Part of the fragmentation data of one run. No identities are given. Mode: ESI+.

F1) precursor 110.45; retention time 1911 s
```
103.9527 / 2
100.9544 / 3
98.9599 / 7
91.0523 / 3
83.9363 / 4
79.0512 / 2
77.0371 / 3
72.9357 / 3
65.0366 / 2
64.9257 / 4
62.9278 / 21
61.9261 / 3
59.9296 / 33
59.0708 / 4
58.0641 / 6
57.9337 / 100
```

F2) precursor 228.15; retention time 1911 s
```
171.1129 / 44
169.1006 / 49
159.1131 / 58
157.0972 / 60
155.0819 / 52
145.1007 / 46
145.0974 / 56
143.0869 / 45
143.0835 / 61
142.0744 / 49
133.1008 / 63
131.0823 / 68
129.0649 / 55
128.0605 / 67
121.0976 / 46
119.0822 / 100
117.0685 / 45
115.9623 / 70
109.0991 / 44
107.0834 / 56
105.0721 / 53
105.0693 / 77
105.0664 / 79
95.0840 / 55
93.0701 / 74
93.0674 / 86
91.0536 / 75
81.0685 / 73
79.0524 / 67
77.0383 / 49
77.0359 / 52
67.0549 / 48
67.0514 / 52
57.0682 / 56
55.0543 / 62
55.0522 / 78
```

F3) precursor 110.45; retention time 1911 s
```
103.9541 / 2
100.9544 / 3
98.9599 / 7
91.0536 / 3
83.9363 / 4
79.0537 / 2
77.0371 / 4
74.9359 / 2
72.9357 / 3
64.9257 / 5
62.9278 / 20
61.9261 / 3
59.9296 / 36
59.0719 / 3
58.0641 / 7
57.9337 / 100
55.9328 / 2
```

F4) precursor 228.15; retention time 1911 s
```
171.1129 / 46
169.1024 / 54
165.0666 / 46
159.1131 / 45
157.0972 / 63
155.0836 / 43
147.1150 / 46
145.0990 / 68
143.0835 / 55
141.0688 / 43
133.0992 / 58
131.0856 / 62
131.0807 / 48
129.0697 / 59
129.0665 / 48
128.0605 / 47
121.0976 / 52
119.0868 / 61
119.0837 / 100
115.9608 / 47
109.0991 / 44
107.0819 / 47
107.0485 / 68
105.0678 / 99
95.0840 / 54
93.0687 / 64
91.0536 / 69
91.0509 / 63
81.0711 / 42
81.0685 / 69
79.0537 / 57
79.0512 / 52
77.0371 / 49
67.0514 / 70
57.0693 / 58
55.0532 / 82
```

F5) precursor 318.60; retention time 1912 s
```
315.2456 / 8
315.2306 / 11
315.2231 / 13
315.2181 / 9
315.1932 / 8
315.1808 / 9
313.3739 / 12
313.3664 / 13
313.3590 / 17
313.1726 / 8
312.3756 / 15
312.3657 / 100
312.3582 / 94
312.3533 / 37
312.3483 / 13
311.2427 / 8
311.2055 / 13
311.1981 / 8
211.1427 / 10
206.9693 / 11
185.1328 / 9
183.1154 / 8
181.0978 / 8
171.1184 / 8
157.0990 / 9
147.1116 / 8
145.1007 / 10
143.0835 / 8
143.0768 / 9
131.0823 / 8
109.0991 / 10
107.0834 / 9
105.0707 / 9
81.0711 / 10
57.0672 / 9
55.0543 / 8
```

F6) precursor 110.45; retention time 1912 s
```
100.9543 / 3
98.9598 / 7
91.0522 / 4
83.9362 / 3
79.0524 / 2
77.0382 / 4
72.9356 / 3
65.0365 / 2
64.9256 / 4
62.9277 / 20
61.9261 / 3
59.9295 / 38
59.0719 / 4
58.0641 / 6
57.9336 / 100
55.9338 / 2
```

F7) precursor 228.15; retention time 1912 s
```
183.1134 / 41
179.0817 / 39
169.1004 / 45
159.1147 / 42
157.0971 / 90
155.0853 / 58
155.0800 / 43
145.0972 / 63
143.0834 / 52
142.0759 / 45
141.0670 / 39
133.0975 / 54
131.0822 / 65
129.0696 / 74
128.0603 / 38
121.1021 / 37
121.0990 / 37
119.0867 / 54
119.0821 / 65
119.0790 / 42
117.0669 / 46
115.9622 / 52
109.1004 / 36
107.0833 / 44
105.0706 / 65
105.0677 / 100
95.0839 / 55
93.0700 / 69
91.0535 / 82
81.0697 / 55
81.0672 / 54
79.0524 / 52
77.0370 / 49
67.0525 / 52
57.0682 / 48
55.0532 / 67
```

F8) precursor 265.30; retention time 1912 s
```
263.0901 / 32
256.3031 / 50
256.2941 / 56
255.1828 / 43
255.1761 / 76
255.1716 / 100
225.1241 / 31
215.8852 / 33
212.1535 / 35
202.8674 / 56
202.8614 / 32
195.1126 / 37
185.1288 / 32
183.1153 / 32
183.1115 / 34
169.1004 / 39
159.1147 / 32
157.1041 / 40
157.1006 / 51
145.1023 / 50
143.0800 / 40
131.0854 / 33
131.0806 / 32
129.0680 / 39
119.0836 / 33
117.9587 / 46
115.9652 / 58
115.9622 / 82
109.0990 / 30
105.0706 / 30
105.0677 / 47
95.0839 / 30
81.0672 / 44
71.0855 / 33
57.0703 / 36
57.0671 / 42
```

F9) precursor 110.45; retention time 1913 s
```
103.9540 / 2
100.9571 / 2
100.9543 / 2
98.9598 / 8
91.0522 / 4
83.9362 / 4
79.0524 / 3
77.0370 / 4
74.9370 / 2
72.9356 / 2
65.0365 / 3
64.9256 / 4
62.9277 / 21
61.9250 / 3
59.9295 / 30
59.0719 / 5
58.0641 / 6
57.9336 / 100
55.9327 / 2
55.0532 / 2
```

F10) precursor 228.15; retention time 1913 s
```
171.1164 / 37
159.1130 / 55
157.1023 / 82
157.0988 / 100
145.0989 / 62
143.0834 / 44
133.1007 / 60
131.0854 / 61
131.0806 / 45
129.0648 / 65
121.1005 / 43
121.0975 / 41
119.0836 / 66
117.0684 / 51
115.9622 / 49
109.1004 / 51
109.0975 / 56
107.0848 / 58
107.0818 / 44
105.0706 / 66
105.0677 / 80
95.0853 / 45
95.0825 / 41
93.0700 / 49
93.0673 / 55
91.0549 / 50
91.0522 / 69
81.0710 / 52
81.0685 / 78
79.0524 / 66
77.0370 / 56
69.0700 / 39
69.0677 / 46
67.0536 / 83
57.0682 / 49
55.0532 / 76
```

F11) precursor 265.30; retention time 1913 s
```
256.2941 / 72
255.1716 / 77
255.1671 / 77
217.8804 / 51
215.8852 / 38
202.8654 / 66
197.1317 / 32
183.1153 / 36
181.0976 / 39
171.1146 / 42
169.1004 / 32
159.1147 / 51
157.1023 / 43
157.0988 / 46
157.0953 / 60
147.1166 / 30
145.0989 / 57
145.0955 / 36
143.0851 / 36
142.0776 / 31
141.0670 / 31
133.0975 / 51
131.0838 / 34
129.0696 / 32
121.1005 / 37
119.0851 / 44
117.9587 / 65
115.9637 / 100
115.9607 / 84
107.0833 / 33
105.0692 / 40
105.0648 / 33
93.0673 / 31
74.9370 / 31
57.0692 / 41
55.0521 / 33
```

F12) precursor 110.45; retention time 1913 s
```
103.9540 / 2
100.9543 / 3
98.9598 / 7
91.0522 / 5
83.9362 / 3
79.0536 / 3
77.0370 / 4
74.9359 / 3
72.9356 / 3
64.9268 / 4
62.9288 / 20
61.9261 / 3
59.9296 / 34
59.0719 / 3
58.0641 / 7
57.9337 / 100
51.0215 / 2
```

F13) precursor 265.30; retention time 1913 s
```
256.2987 / 77
256.2942 / 60
255.1761 / 57
255.1717 / 87
255.1672 / 68
255.0797 / 33
215.8873 / 43
202.8675 / 47
185.0945 / 39
171.1128 / 38
169.1023 / 32
159.1148 / 51
159.1113 / 42
157.1024 / 72
157.0971 / 72
157.0936 / 39
147.1149 / 33
145.0973 / 65
143.0868 / 33
143.0835 / 55
133.0991 / 34
133.0959 / 35
131.0855 / 61
129.0680 / 40
119.0821 / 54
117.9572 / 41
115.9637 / 100
115.9607 / 97
109.0990 / 51
105.0692 / 61
105.0649 / 36
95.0826 / 36
81.0685 / 33
69.0677 / 32
67.0525 / 33
57.0671 / 41
```

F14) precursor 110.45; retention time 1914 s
```
103.9526 / 2
100.9571 / 2
100.9543 / 3
98.9598 / 7
91.0522 / 4
83.9362 / 4
79.0524 / 3
77.0383 / 4
74.9359 / 2
72.9368 / 3
72.9344 / 2
65.0366 / 2
64.9268 / 4
62.9277 / 21
61.9283 / 2
61.9261 / 3
59.9296 / 30
59.0730 / 3
58.0641 / 7
57.9337 / 100
55.0532 / 2
51.0225 / 2
```

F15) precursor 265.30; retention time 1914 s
```
256.3077 / 39
256.3009 / 71
256.2964 / 74
256.2897 / 41
255.1761 / 93
255.1694 / 84
255.1649 / 61
240.1476 / 35
225.1221 / 38
215.8832 / 39
202.8695 / 43
202.8655 / 60
197.1318 / 47
185.1308 / 43
185.0926 / 37
171.1164 / 39
159.1148 / 39
157.0989 / 72
157.0953 / 92
155.0853 / 35
145.0973 / 44
133.0991 / 43
129.0680 / 43
119.0852 / 36
119.0821 / 48
117.9572 / 41
117.0669 / 65
115.9652 / 58
115.9607 / 100
105.0677 / 50
91.0536 / 45
81.0672 / 46
74.9359 / 34
71.0844 / 46
57.0703 / 43
57.0682 / 47
```

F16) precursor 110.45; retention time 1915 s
```
100.9544 / 3
98.9599 / 7
91.0537 / 3
83.9363 / 4
79.0525 / 2
77.0371 / 4
72.9357 / 2
64.9269 / 4
62.9278 / 19
61.9273 / 3
59.9296 / 29
59.0730 / 3
58.0642 / 5
57.9337 / 100
```

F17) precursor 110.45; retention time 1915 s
```
103.9541 / 3
100.9544 / 4
98.9599 / 7
91.0523 / 3
83.9363 / 4
81.9355 / 2
77.0371 / 4
72.9357 / 3
64.9257 / 5
62.9278 / 21
61.9262 / 3
59.9296 / 37
59.0719 / 5
58.0642 / 6
57.9337 / 100
```

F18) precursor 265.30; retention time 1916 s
```
256.2990 / 62
255.1854 / 40
255.1787 / 58
255.1742 / 96
255.1697 / 96
227.1744 / 48
215.8896 / 43
215.8835 / 43
202.8717 / 45
202.8677 / 58
199.1457 / 41
173.1279 / 38
171.1148 / 42
169.1025 / 59
169.0988 / 51
159.1203 / 46
159.1167 / 35
159.1132 / 39
157.1008 / 99
157.0973 / 70
145.0991 / 76
143.0836 / 35
133.1009 / 52
133.0976 / 58
131.0840 / 43
129.0681 / 38
119.0853 / 46
119.0822 / 45
117.9604 / 37
117.9574 / 41
115.9608 / 100
107.0849 / 35
105.0679 / 42
81.0660 / 45
74.9359 / 40
57.0704 / 83
```

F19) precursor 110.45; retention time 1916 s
```
103.9526 / 2
100.9571 / 2
100.9543 / 3
98.9598 / 8
91.0522 / 3
83.9362 / 4
77.0370 / 4
72.9356 / 2
64.9257 / 5
62.9277 / 18
61.9261 / 3
59.9295 / 38
59.0719 / 3
58.0641 / 5
57.9337 / 100
```

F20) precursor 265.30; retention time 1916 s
```
256.3032 / 36
256.2964 / 57
255.1739 / 97
215.8894 / 34
215.8853 / 38
202.8675 / 45
202.8635 / 42
199.1494 / 31
199.1435 / 38
197.1298 / 34
185.1308 / 31
171.1146 / 31
159.1130 / 35
157.1006 / 79
157.0971 / 63
157.0936 / 35
155.0818 / 37
145.1006 / 42
145.0972 / 36
143.0818 / 40
143.0784 / 30
133.1007 / 32
131.0822 / 38
129.0680 / 59
119.0852 / 37
117.9587 / 41
115.9637 / 100
109.0990 / 30
107.0833 / 36
105.0692 / 33
105.0649 / 30
95.0867 / 34
95.0839 / 47
81.0685 / 41
57.0703 / 42
57.0682 / 64
```

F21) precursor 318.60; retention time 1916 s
```
317.0551 / 13
315.2304 / 20
315.2229 / 33
315.1955 / 13
313.3737 / 13
313.3612 / 32
313.3538 / 13
313.3513 / 13
313.1724 / 13
313.1351 / 14
312.3754 / 28
312.3630 / 100
312.3580 / 88
311.2350 / 13
311.2003 / 18
311.1954 / 13
311.1905 / 13
295.1707 / 14
197.1298 / 13
193.1000 / 13
185.1269 / 13
183.1172 / 13
183.1153 / 13
167.0837 / 13
161.1275 / 17
157.1006 / 13
153.0621 / 13
145.1006 / 13
145.0956 / 13
135.0775 / 13
133.0991 / 13
119.0821 / 14
109.0961 / 13
105.0677 / 13
60.0818 / 16
55.0532 / 13
```

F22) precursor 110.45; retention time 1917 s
```
103.9554 / 2
100.9543 / 3
98.9612 / 8
91.0522 / 3
83.9362 / 4
81.9379 / 2
79.0536 / 2
77.0383 / 4
72.9356 / 3
65.0366 / 2
64.9257 / 5
62.9277 / 23
61.9272 / 3
59.9295 / 35
59.0730 / 3
58.0641 / 6
57.9337 / 100
55.9327 / 2
51.0215 / 2
```

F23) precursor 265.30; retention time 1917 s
```
257.2232 / 42
256.3009 / 48
256.2964 / 83
256.2897 / 51
256.1796 / 43
255.1739 / 100
227.1826 / 40
227.1784 / 41
225.1242 / 47
215.8832 / 63
202.8695 / 43
202.8655 / 50
199.1474 / 38
183.1153 / 47
171.1146 / 63
169.0986 / 44
159.1165 / 42
159.1130 / 42
157.0988 / 98
145.1006 / 62
143.0851 / 45
143.0801 / 59
133.0991 / 43
131.0838 / 45
129.0680 / 40
119.0852 / 67
117.9557 / 57
115.9637 / 98
115.9562 / 37
109.0990 / 42
107.0848 / 48
105.0706 / 61
105.0663 / 57
81.0697 / 46
57.0714 / 38
57.0692 / 78
```

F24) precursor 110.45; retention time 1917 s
```
103.9554 / 2
100.9543 / 2
98.9598 / 8
91.0522 / 4
83.9362 / 4
83.9337 / 2
81.9367 / 2
79.0524 / 2
77.0370 / 4
74.9358 / 3
72.9356 / 2
67.0525 / 2
64.9257 / 4
62.9277 / 22
61.9261 / 3
59.9295 / 35
59.0719 / 4
58.0630 / 6
57.9337 / 100
55.9327 / 2
```

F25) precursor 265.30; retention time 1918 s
```
256.3054 / 36
256.3009 / 39
256.2942 / 54
255.1716 / 100
227.1763 / 40
226.1279 / 34
215.8894 / 64
215.8853 / 60
211.1119 / 41
204.8619 / 44
202.8674 / 56
199.1454 / 42
183.1172 / 36
173.1296 / 36
171.1146 / 36
171.1109 / 34
159.1130 / 84
159.1095 / 39
157.1024 / 53
157.0971 / 86
145.0989 / 64
143.0834 / 48
143.0801 / 34
133.0991 / 40
129.0680 / 46
119.0852 / 54
119.0821 / 66
117.9557 / 48
115.9667 / 65
115.9637 / 74
115.9577 / 51
109.1005 / 39
105.0677 / 50
95.0853 / 44
57.0682 / 51
55.0532 / 35
```

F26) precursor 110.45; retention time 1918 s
```
103.9540 / 2
100.9557 / 3
98.9598 / 9
91.0522 / 3
83.9375 / 4
79.0524 / 3
77.0383 / 3
72.9356 / 3
65.0377 / 2
64.9257 / 5
62.9277 / 22
61.9261 / 3
59.9295 / 36
59.0719 / 3
58.0641 / 5
57.9337 / 100
55.9327 / 2
```

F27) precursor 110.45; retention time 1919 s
```
103.9526 / 3
100.9557 / 3
98.9612 / 7
91.0536 / 4
83.9349 / 3
79.0536 / 2
77.0370 / 4
74.9371 / 3
72.9356 / 3
65.0366 / 2
64.9257 / 4
62.9277 / 21
61.9272 / 3
59.9295 / 31
59.0719 / 4
58.0641 / 6
57.9337 / 100
55.0522 / 2
```

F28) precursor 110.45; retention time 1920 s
```
103.9526 / 3
100.9557 / 3
100.9529 / 3
98.9598 / 9
91.0549 / 3
91.0522 / 4
83.9362 / 4
79.0524 / 2
77.0358 / 4
74.9371 / 2
72.9368 / 2
72.9344 / 2
65.0377 / 2
64.9257 / 4
62.9277 / 20
61.9272 / 4
59.9295 / 35
59.0719 / 4
58.0641 / 9
57.9337 / 100
55.9327 / 2
```

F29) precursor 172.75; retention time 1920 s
```
143.0834 / 24
142.0743 / 16
141.0654 / 21
135.0433 / 15
135.0400 / 18
131.0854 / 18
131.0822 / 17
129.0728 / 15
129.0680 / 25
128.9596 / 20
128.0604 / 32
126.9665 / 34
126.9633 / 27
119.0867 / 23
119.0836 / 31
117.0669 / 21
115.0524 / 31
107.0848 / 15
107.0499 / 16
107.0456 / 17
105.0677 / 44
103.9569 / 15
103.9526 / 16
100.9543 / 15
98.9598 / 28
91.0522 / 49
79.0524 / 25
77.0370 / 25
67.9325 / 15
67.0525 / 17
64.9257 / 51
62.9277 / 100
57.9347 / 22
57.9326 / 17
57.0682 / 20
55.0532 / 28
```

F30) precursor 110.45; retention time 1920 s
```
103.9526 / 2
100.9543 / 3
98.9612 / 6
91.0522 / 3
83.9362 / 4
79.0549 / 2
77.0370 / 3
74.9359 / 2
72.9356 / 2
65.0377 / 2
64.9257 / 3
62.9277 / 21
61.9261 / 3
59.9296 / 30
59.0719 / 4
58.0630 / 5
57.9337 / 100
55.9338 / 2
```

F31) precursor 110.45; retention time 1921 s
```
103.9555 / 3
100.9543 / 3
98.9598 / 9
91.0536 / 4
83.9362 / 4
79.0524 / 2
77.0370 / 4
74.9359 / 3
72.9344 / 3
65.0366 / 2
64.9257 / 5
62.9277 / 24
61.9261 / 3
59.9296 / 35
59.0719 / 4
58.0630 / 6
57.9337 / 100
55.9327 / 2
55.0532 / 2
```

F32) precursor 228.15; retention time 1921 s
```
202.8655 / 51
179.0818 / 44
171.1128 / 44
169.0986 / 50
169.0950 / 46
167.0838 / 37
159.1113 / 38
157.0971 / 100
155.0871 / 51
155.0836 / 63
145.0990 / 55
143.0835 / 67
142.0726 / 47
141.0670 / 35
131.0823 / 39
129.0712 / 50
129.0680 / 74
128.0588 / 42
119.0836 / 57
119.0806 / 47
117.0685 / 37
115.9607 / 50
107.0819 / 40
105.0677 / 74
93.0673 / 60
91.0549 / 44
91.0522 / 56
81.0685 / 47
79.0524 / 43
77.0370 / 53
74.9359 / 36
69.0677 / 36
67.0514 / 48
57.0682 / 42
55.0542 / 41
55.0522 / 40
```

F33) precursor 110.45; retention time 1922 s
```
103.9526 / 2
100.9544 / 3
98.9599 / 7
91.0536 / 3
83.9363 / 3
79.0524 / 2
77.0371 / 4
74.9359 / 2
72.9345 / 2
65.0377 / 3
64.9257 / 5
62.9277 / 20
61.9261 / 3
59.9296 / 30
59.0719 / 3
58.0631 / 6
57.9337 / 100
51.0226 / 2
```

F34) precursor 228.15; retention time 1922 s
```
181.0977 / 46
171.1147 / 47
169.0987 / 53
165.0684 / 56
165.0648 / 52
159.1131 / 52
157.0989 / 100
157.0954 / 94
155.0819 / 71
145.1007 / 60
145.0973 / 78
143.0835 / 73
142.0727 / 56
141.0671 / 48
133.0992 / 52
131.0807 / 62
129.0681 / 65
119.0837 / 89
117.0670 / 64
115.9638 / 52
115.9608 / 59
107.0848 / 47
107.0819 / 54
105.0692 / 89
105.0664 / 91
95.0854 / 45
93.0674 / 78
91.0563 / 47
91.0523 / 82
81.0698 / 49
79.0537 / 75
77.0383 / 65
74.9371 / 59
67.0548 / 45
57.0682 / 66
55.0532 / 91
```

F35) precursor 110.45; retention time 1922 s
```
103.9541 / 3
100.9572 / 3
98.9599 / 8
91.0536 / 4
83.9376 / 4
79.0524 / 3
77.0371 / 4
74.9359 / 2
72.9357 / 3
65.0366 / 3
64.9257 / 5
62.9277 / 21
61.9261 / 3
59.9296 / 35
59.0708 / 4
58.0631 / 6
57.9337 / 100
51.0216 / 2
```

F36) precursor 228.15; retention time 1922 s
```
185.1290 / 30
181.0996 / 49
179.0838 / 32
171.1147 / 46
169.1006 / 52
167.0856 / 34
167.0820 / 31
159.1131 / 45
157.0972 / 73
155.0854 / 43
145.0990 / 46
143.0835 / 73
142.0760 / 34
141.0688 / 31
133.0976 / 52
131.0823 / 51
129.0665 / 51
128.0589 / 36
119.0837 / 73
115.9608 / 48
107.0848 / 49
105.0678 / 100
105.0649 / 49
95.0826 / 35
93.0687 / 48
91.0550 / 50
91.0523 / 59
81.0660 / 31
79.0537 / 52
79.0512 / 40
77.0395 / 39
77.0358 / 41
74.9359 / 35
67.0525 / 37
57.0682 / 34
55.0532 / 43
```

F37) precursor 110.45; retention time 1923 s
```
103.9526 / 2
100.9557 / 3
98.9598 / 8
91.0509 / 3
83.9362 / 3
79.0524 / 3
77.0370 / 3
74.9358 / 2
72.9356 / 2
65.0377 / 2
64.9257 / 4
62.9277 / 22
61.9261 / 4
59.9295 / 33
59.0719 / 4
58.0641 / 6
57.9337 / 100
```

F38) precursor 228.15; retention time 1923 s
```
181.0957 / 43
171.1146 / 50
169.1004 / 47
165.0647 / 48
159.1183 / 48
159.1148 / 59
157.1006 / 68
157.0971 / 59
155.0835 / 51
153.0656 / 44
145.1006 / 46
145.0972 / 54
143.0885 / 46
143.0851 / 62
143.0817 / 82
142.0726 / 59
141.0687 / 48
133.0991 / 48
131.0838 / 54
129.0664 / 53
128.0572 / 63
119.0852 / 73
119.0821 / 64
117.0669 / 55
115.9622 / 71
107.0833 / 47
107.0470 / 45
105.0677 / 100
95.0826 / 44
93.0687 / 75
93.0660 / 61
91.0536 / 52
79.0511 / 57
77.0382 / 55
74.9346 / 43
55.0522 / 72
```

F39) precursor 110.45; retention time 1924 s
```
103.9540 / 2
100.9543 / 2
98.9584 / 8
91.0522 / 4
83.9362 / 4
77.0370 / 4
74.9358 / 3
72.9356 / 3
65.0377 / 2
64.9257 / 4
62.9277 / 21
61.9261 / 3
59.9295 / 31
59.0708 / 3
58.0630 / 4
57.9337 / 100
```

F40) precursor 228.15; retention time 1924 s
```
202.8694 / 40
179.0836 / 54
171.1146 / 48
171.1109 / 40
169.1004 / 44
169.0968 / 46
169.0931 / 38
165.0683 / 41
159.1165 / 46
159.1130 / 51
157.0988 / 56
155.0835 / 53
145.1006 / 57
145.0972 / 59
143.0817 / 47
142.0743 / 54
133.0975 / 43
131.0822 / 55
129.0696 / 49
129.0664 / 39
121.0975 / 42
119.0867 / 52
119.0836 / 77
115.9607 / 45
107.0833 / 44
105.0663 / 100
95.0839 / 37
95.0812 / 43
93.0687 / 53
91.0536 / 74
81.0659 / 38
79.0524 / 62
77.0382 / 51
67.0525 / 37
55.0542 / 57
55.0522 / 56
```

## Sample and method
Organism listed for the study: Water
This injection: material: river water passive sampler extract; method: in-house method, reversed-phase LC-HRMS
